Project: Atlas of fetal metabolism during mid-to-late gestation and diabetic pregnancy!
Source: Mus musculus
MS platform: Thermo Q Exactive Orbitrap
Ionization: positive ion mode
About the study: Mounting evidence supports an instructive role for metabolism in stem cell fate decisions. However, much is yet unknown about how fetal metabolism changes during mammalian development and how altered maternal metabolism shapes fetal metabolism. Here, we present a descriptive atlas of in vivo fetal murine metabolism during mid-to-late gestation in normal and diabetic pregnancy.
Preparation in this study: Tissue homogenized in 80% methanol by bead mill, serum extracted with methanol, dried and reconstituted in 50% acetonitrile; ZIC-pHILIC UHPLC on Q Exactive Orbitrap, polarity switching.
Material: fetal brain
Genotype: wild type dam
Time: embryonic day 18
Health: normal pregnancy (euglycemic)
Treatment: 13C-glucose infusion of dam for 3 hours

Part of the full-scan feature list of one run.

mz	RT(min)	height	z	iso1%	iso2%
798.5902	18.98	1.4e4	-	-	-
742.6556	18.98	1.3e4	-	-	-
273.0723	18.98	1.3e4	-	-	-
741.6565	18.98	1.3e4	-	-	-
380.7821	18.98	1.3e4	-	-	-
160.9549	18.98	1.2e4	-	-	-
356.7763	18.98	1.2e4	-	-	-
710.6558	18.98	1.2e4	-	-	-
691.6790	18.98	1.2e4	-	-	-
840.6088	18.98	1.1e4	-	-	-
960.5490	18.98	1.1e4	-	-	-
372.7503	18.98	1.0e4	-	-	-
698.6343	18.98	1.0e4	-	-	-
682.6600	18.98	9.6e3	-	-	-
962.5447	18.98	9.3e3	-	-	-
351.0976	18.98	9.2e3	-	-	-
200.9203	18.98	8.9e3	-	-	-
112.9311	18.98	8.6e3	-	-	-
139.9775	18.98	8.3e3	-	-	-
753.6459	18.98	8.1e3	-	-	-
591.7233	18.98	6.8e3	-	-	-
922.5899	18.98	6.7e3	-	-	-
447.3448	18.98	5.9e3	-	-	-
288.0055	19.04	1.1e5	1	8	15
232.0394	19.04	5.0e4	-	-	-
640.6962	19.04	4.0e4	1	36	38
153.9572	19.04	2.4e4	-	-	-
738.6533	19.04	2.3e4	-	-	-
724.6777	19.04	1.5e4	-	-	-
740.6524	19.04	1.5e4	-	-	-
598.6793	19.04	1.2e4	-	-	-
618.6882	19.04	1.1e4	-	-	-
842.6116	19.04	1.0e4	-	-	-
250.0608	19.04	9.5e3	-	-	-
898.5462	19.04	8.5e3	-	-	-
614.6534	19.04	8.4e3	-	-	-
602.7134	19.04	8.1e3	-	-	-
802.6253	19.04	8.1e3	-	-	-
780.6093	19.04	7.9e3	-	-	-
792.6342	19.04	7.8e3	-	-	-
752.6462	19.04	7.2e3	-	-	-
769.6201	19.04	6.8e3	-	-	-
137.9798	19.10	3.8e4	-	-	-
676.6535	19.10	3.0e4	-	-	-
776.6090	19.10	1.9e4	-	-	-
94.9201	19.10	1.4e4	-	-	-
876.5659	19.10	1.3e4	-	-	-
700.6654	19.10	1.3e4	-	-	-
669.6658	19.10	1.2e4	-	-	-
824.6348	19.10	1.1e4	-	-	-
702.6688	19.10	1.0e4	-	-	-
260.8977	19.10	9.9e3	-	-	-
878.5633	19.10	8.7e3	-	-	-
778.6080	19.10	8.7e3	-	-	-
514.6979	19.10	8.2e3	-	-	-
108.0808	19.10	6.0e3	-	-	-
678.6517	19.15	1.5e4	1	45	-
250.0365	19.15	1.1e4	-	-	-
719.6438	19.15	9.8e3	-	-	-
619.6875	19.15	8.8e3	-	-	-
749.6441	19.15	7.3e3	-	-	-
599.7107	19.15	7.0e3	-	-	-
650.6878	19.21	9.7e3	-	-	-
239.1480	19.33	7.5e3	-	-	-
208.1903	19.39	5.2e3	-	-	-
600.7092	19.44	6.6e3	-	-	-
198.0063	19.44	5.9e3	-	-	-
99.0554	19.50	5.7e3	-	-	-
212.1755	19.56	4.0e4	-	-	-
250.1544	19.56	8.6e3	-	-	-
374.7739	19.56	8.1e3	-	-	-
118.1201	19.56	6.2e3	-	-	-
88.0581	19.56	5.6e3	-	-	-
118.0498	19.56	5.4e3	-	-	-
454.7222	19.61	1.3e4	-	-	-
418.7543	19.61	1.3e4	-	-	-
536.6667	19.61	9.3e3	-	-	-
520.6923	19.61	9.3e3	-	-	-
256.8617	19.61	6.1e3	-	-	-
500.6993	19.61	5.8e3	-	-	-
166.1432	19.61	5.7e3	-	-	-
198.1118	19.61	4.9e3	-	-	-
254.8639	19.67	2.9e4	-	-	-
336.8090	19.67	2.1e4	-	-	-
372.7763	19.67	1.4e4	-	-	-
332.7874	19.67	1.4e4	-	-	-
216.9086	19.67	1.3e4	-	-	-
456.7197	19.67	7.3e3	-	-	-
370.2320	19.67	5.7e3	-	-	-
421.3196	19.67	4.4e3	-	-	-
234.8644	19.73	3.0e4	-	-	-
172.9188	19.73	3.0e4	-	-	-
250.8423	19.73	2.8e4	-	-	-
212.1252	19.73	2.6e4	-	-	-
290.8308	19.73	2.1e4	-	-	-
236.8625	19.73	1.2e4	-	-	-
292.8291	19.73	9.9e3	-	-	-
387.9614	19.73	8.4e3	-	-	-
440.7451	19.73	7.1e3	-	-	-
235.9022	19.73	6.6e3	-	-	-
334.7862	19.73	6.3e3	-	-	-
522.6913	19.73	5.8e3	-	-	-
201.1229	19.73	5.4e3	-	-	-
211.1687	19.73	4.9e3	-	-	-
212.0110	19.78	3.4e4	-	-	-
320.8354	19.78	1.5e4	-	-	-
212.8511	19.78	1.3e4	-	-	-
438.7482	19.78	1.3e4	-	-	-
332.8404	19.78	1.1e4	-	-	-
376.8011	19.78	7.7e3	-	-	-
402.7806	19.78	7.0e3	-	-	-
198.8978	19.78	6.5e3	-	-	-
228.8847	19.78	6.3e3	-	-	-
252.8401	19.78	5.8e3	-	-	-
250.8064	19.78	5.5e3	-	-	-
342.1686	19.78	5.1e3	-	-	-
152.9196	19.84	3.4e4	-	-	-
194.8762	19.84	2.8e4	-	-	-
274.8571	19.84	2.2e4	-	-	-
356.8023	19.84	1.7e4	-	-	-
174.8953	19.84	1.4e4	-	-	-
250.8958	19.84	1.0e4	-	-	-
154.9174	19.84	9.5e3	-	-	-
316.8667	19.84	8.0e3	-	-	-
358.8004	19.84	8.0e3	-	-	-
410.8174	19.84	7.9e3	-	-	-
276.8551	19.84	7.6e3	-	-	-
371.9880	19.84	7.6e3	-	-	-
294.8848	19.84	7.3e3	-	-	-
504.7188	19.84	6.8e3	-	-	-
234.8328	19.84	5.9e3	-	-	-
342.8261	19.84	5.8e3	-	-	-
122.0963	19.84	4.4e3	-	-	-
238.8902	19.90	2.4e4	-	-	-
212.0144	19.90	2.0e4	-	-	-
196.8775	19.90	1.4e4	-	-	-
316.8139	19.90	1.4e4	-	-	-
422.7741	19.90	9.7e3	-	-	-
366.8203	19.90	9.6e3	-	-	-
428.8205	19.90	9.0e3	-	-	-
212.9110	19.90	7.7e3	-	-	-
360.8277	19.90	6.5e3	-	-	-
328.8728	19.90	6.0e3	-	-	-
282.8796	19.90	6.0e3	-	-	-
227.1994	19.90	4.4e3	-	-	-
218.8908	19.96	3.7e4	1	14	31
266.8645	19.96	2.7e4	-	-	-
234.8690	19.96	2.3e4	-	-	-
258.8833	19.96	2.2e4	-	-	-
300.8402	19.96	1.4e4	-	-	-
200.9347	19.96	1.1e4	-	-	-
244.8825	19.96	1.0e4	-	-	-
228.0058	19.96	8.8e3	-	-	-
406.7999	19.96	6.8e3	-	-	-
516.8408	19.96	6.6e3	-	-	-
296.8815	19.96	5.3e3	-	-	-
461.1365	19.96	5.3e3	-	-	-
180.1012	19.96	5.1e3	-	-	-
182.9485	19.96	4.8e3	-	-	-
209.0681	20.01	6.9e4	1	8	7
156.9449	20.01	2.7e4	-	-	-
142.0260	20.01	2.5e4	-	-	-
212.0576	20.01	2.5e4	-	-	-
272.0317	20.01	2.3e4	-	-	-
289.9328	20.01	1.7e4	-	-	-
222.9163	20.01	1.6e4	-	-	-
211.9564	20.01	1.4e4	-	-	-
158.9214	20.01	1.4e4	-	-	-
234.9218	20.01	1.3e4	-	-	-
219.9286	20.01	1.3e4	-	-	-
328.8643	20.01	1.3e4	-	-	-
394.8442	20.01	1.2e4	-	-	-
235.9560	20.01	9.9e3	-	-	-
212.9402	20.01	8.0e3	-	-	-
244.9242	20.01	7.5e3	-	-	-
266.9060	20.01	7.0e3	-	-	-
356.0139	20.01	5.8e3	-	-	-
218.0416	20.01	5.6e3	-	-	-
322.9014	20.01	5.4e3	-	-	-
138.9434	20.01	5.2e3	-	-	-
350.8465	20.01	5.2e3	-	-	-
290.9086	20.01	5.0e3	-	-	-
172.1690	20.01	4.3e3	-	-	-
184.9194	20.07	5.1e4	-	-	-
136.9458	20.07	2.7e4	-	-	-
178.9023	20.07	2.5e4	-	-	-
146.9251	20.07	1.6e4	-	-	-
312.8987	20.07	1.2e4	-	-	-
180.9034	20.07	1.2e4	-	-	-
356.8881	20.07	1.1e4	-	-	-
290.9169	20.07	8.4e3	-	-	-
278.9112	20.07	8.2e3	-	-	-
438.8370	20.07	6.3e3	-	-	-
202.9172	20.13	4.0e4	1	14	20
218.8950	20.13	3.0e4	-	-	-
242.9094	20.13	1.8e4	-	-	-
250.8906	20.13	1.4e4	-	-	-
284.8661	20.13	1.1e4	-	-	-
378.8712	20.13	9.8e3	-	-	-
308.8808	20.13	8.0e3	-	-	-
